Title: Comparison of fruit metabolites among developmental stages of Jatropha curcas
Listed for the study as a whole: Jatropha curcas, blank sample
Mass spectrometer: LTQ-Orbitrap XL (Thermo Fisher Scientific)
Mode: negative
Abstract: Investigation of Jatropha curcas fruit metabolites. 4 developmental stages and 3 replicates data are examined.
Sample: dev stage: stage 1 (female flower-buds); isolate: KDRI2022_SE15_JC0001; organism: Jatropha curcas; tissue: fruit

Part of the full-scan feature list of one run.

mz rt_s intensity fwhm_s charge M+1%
1448.787 642 2.5e5 102 - -
188.056 642 1.9e5 12 - -
389.072 644 4.2e5 16 1 21
442.924 644 2.6e5 104 - -
169.025 645 2.2e5 12 - -
164.950 645 1.6e5 114 - -
659.393 647 5.6e5 114 1 36
1145.684 647 5.6e5 107 1 68
304.112 647 2.3e5 114 - -
875.324 651 7.9e5 118 1 42
128.959 651 1.6e5 95 - -
440.927 652 6.1e5 100 1 18
1319.647 652 1.8e5 97 - -
1178.427 654 4.6e5 164 - -
162.953 658 9.5e5 170 - -
173.009 667 4.0e5 16 - -
341.029 668 1.6e5 23 - -
341.038 668 1.5e5 23 - -
262.056 670 4.1e5 16 1 10
328.044 670 2.0e5 12 - -
962.496 672 2.1e5 100 - -
375.103 672 1.4e5 26 - -
1179.431 674 2.4e5 137 - -
130.051 674 1.6e5 30 - -
465.098 674 1.5e5 16 - -
265.092 679 1.5e5 26 - -
207.059 682 1.2e6 116 - -
204.087 682 2.6e5 12 - -
326.012 684 8.8e5 12 2 20
653.032 684 5.6e5 12 1 21
698.090 684 2.8e5 11 1 26
187.024 686 4.2e5 12 - -
131.035 688 3.6e5 39 - -
221.030 691 2.6e5 14 - -
381.066 693 1.4e5 9 - -
262.056 695 5.7e5 10 1 8
111.020 695 2.4e5 7 - -
465.098 695 2.1e5 14 1 17
539.171 697 1.9e5 9 - -
377.083 697 1.4e5 12 - -
487.130 698 8.5e5 7 1 18
188.056 698 7.3e5 10 1 6
389.119 698 6.3e5 9 - -
432.125 698 4.7e5 10 1 14
306.057 698 4.5e5 10 - -
533.136 698 4.3e5 7 - -
333.057 698 4.0e5 10 - -
200.056 698 4.0e5 10 - -
110.025 698 2.8e5 10 - -
523.107 698 2.7e5 10 - -
341.029 698 2.5e5 12 - -
341.038 698 2.4e5 12 - -
467.024 698 2.0e5 10 - -
357.054 698 1.4e5 10 - -
205.035 700 9.3e5 9 1 6
145.050 700 5.2e5 12 1 7
391.098 702 7.5e5 14 1 15
430.109 702 2.4e5 9 - -
421.145 702 1.9e5 12 - -
765.228 703 9.6e5 7 1 30
177.077 703 2.9e5 10 - -
265.092 705 5.4e5 7 - -
383.114 705 4.9e5 9 - -
311.098 705 1.6e5 9 - -
737.234 707 4.2e5 7 1 30
361.040 707 3.4e5 12 - -
189.040 707 2.0e5 14 - -
947.345 709 3.2e5 14 1 40
731.414 709 1.7e5 16 1 41
295.103 710 3.7e5 9 1 13
336.988 710 3.2e5 14 1 18
235.045 710 2.9e5 9 - -
111.009 710 1.9e5 5 - -
578.171 710 1.6e5 14 1 36
297.082 710 1.4e5 14 - -
301.019 712 5.8e5 9 - -
427.062 712 2.5e5 12 - -
117.021 712 1.4e5 9 - -
532.101 714 1.1e6 11 1 21
366.993 714 9.1e5 9 1 13
139.003 714 8.1e5 11 1 4
111.009 714 4.7e5 7 - -
344.039 714 2.9e5 9 - -
1013.319 714 2.1e5 9 1 39
402.962 714 1.8e5 11 - -
142.051 716 6.4e5 12 - -
325.113 716 3.0e5 11 1 14
370.041 716 3.0e5 9 1 20
186.040 716 2.8e5 19 - -
221.030 719 3.0e5 12 - -
346.055 723 1.0e6 9 1 10
361.040 723 3.5e5 7 - -
384.078 723 2.0e5 30 1 22
245.114 723 1.6e5 11 - -
260.023 723 1.6e5 11 - -
513.145 725 8.9e5 25 1 27
266.964 725 5.7e5 35 - -
180.066 725 3.0e5 9 - -
686.185 725 1.9e5 25 - -
528.164 725 1.5e5 16 - -
298.069 725 1.5e5 9 - -
226.072 725 1.4e5 9 - -
506.150 726 4.8e5 14 1 22
982.281 726 1.8e5 19 2 75
897.271 726 1.8e5 11 1 29
147.066 728 2.2e5 11 - -
450.070 730 3.4e5 11 1 18
299.004 730 2.3e5 9 - -
779.244 730 2.3e5 19 1 22
430.098 730 2.1e5 19 1 23
576.156 730 1.5e5 11 - -
349.161 732 6.8e5 9 - -
523.185 732 5.5e5 16 1 25
358.077 732 4.2e5 11 1 22
394.046 732 3.5e5 16 - -
345.046 732 2.4e5 11 - -
396.043 732 2.3e5 16 - -
237.072 732 1.4e5 18 - -
262.093 732 1.4e5 19 - -
242.066 733 9.1e5 19 1 11
290.088 733 7.0e5 9 - -
203.019 733 6.8e5 16 1 7
685.181 733 5.9e5 27 - -
204.087 733 3.3e5 12 - -
417.151 733 2.1e5 7 - -
128.072 733 1.9e5 14 - -
234.098 733 1.7e5 16 - -
308.134 733 1.6e5 9 - -
130.051 733 1.5e5 16 - -
1209.348 735 1.7e5 11 2 91
510.154 737 1.2e6 11 1 20
323.098 737 1.0e6 9 1 12
101.024 737 8.1e5 14 - -
241.038 737 3.6e5 16 - -
295.103 737 3.0e5 7 - -
645.186 737 1.9e5 19 1 26
277.056 739 5.3e5 11 1 8
381.014 739 3.6e5 12 1 17
143.035 739 2.9e5 16 - -
249.061 739 1.9e5 12 - -
172.061 739 1.4e5 42 - -
161.009 740 1.2e6 16 1 4
334.972 740 7.7e5 18 1 15
945.329 740 2.8e5 18 1 55
295.066 740 1.4e5 9 - -
428.141 742 4.8e5 9 1 14
969.291 742 2.1e5 12 - -
648.205 742 2.0e5 16 - -
400.146 742 1.6e5 9 - -
486.057 744 7.6e5 9 1 16
302.065 744 7.3e5 9 - -
134.047 744 7.0e5 9 - -
266.089 744 2.8e5 7 - -
304.063 744 2.2e5 7 - -
329.084 744 2.1e5 9 - -
356.084 744 1.5e5 9 - -
781.181 744 1.3e5 9 - -
205.071 746 2.9e5 12 - -
218.067 746 2.5e5 19 - -
414.162 746 2.2e5 7 - -
606.224 746 1.9e5 7 - -
647.202 748 9.0e5 16 - -
600.222 748 1.8e5 9 - -
237.007 748 1.7e5 16 - -
351.140 749 3.6e5 14 - -
205.035 749 3.2e5 18 - -
573.627 749 1.9e5 10 2 45
202.072 753 3.7e5 15 - -
515.066 753 3.3e5 38 1 25
222.040 753 3.0e5 14 - -
189.088 753 2.5e5 14 - -
671.202 753 2.1e5 7 - -
658.227 753 2.1e5 10 1 25
457.155 753 1.8e5 12 - -
145.050 753 1.4e5 12 - -
471.171 753 1.4e5 7 - -
462.066 756 8.4e5 12 1 16
331.058 756 4.6e5 13 - -
554.114 756 4.4e5 8 1 23
521.161 756 3.7e5 7 - -
794.139 758 3.5e5 8 1 30
151.003 758 2.7e5 10 - -
429.033 758 2.1e5 18 - -
429.043 758 1.8e5 18 - -
973.266 758 1.6e5 10 1 57
534.145 760 4.8e5 12 1 25
776.210 760 1.8e5 11 1 23
555.029 760 1.6e5 18 - -
1161.392 760 1.6e5 17 1 43
847.141 760 1.5e5 15 1 31
394.062 761 5.2e5 17 1 14
465.088 761 3.2e5 15 1 18
631.193 761 2.6e5 10 1 27
963.266 761 2.0e5 10 - -
897.249 763 4.7e5 8 1 28
663.157 763 3.1e5 10 - -
331.074 763 3.1e5 13 - -
1278.306 763 2.7e5 6 1 46
599.147 763 2.4e5 11 1 34
611.180 763 2.4e5 8 - -
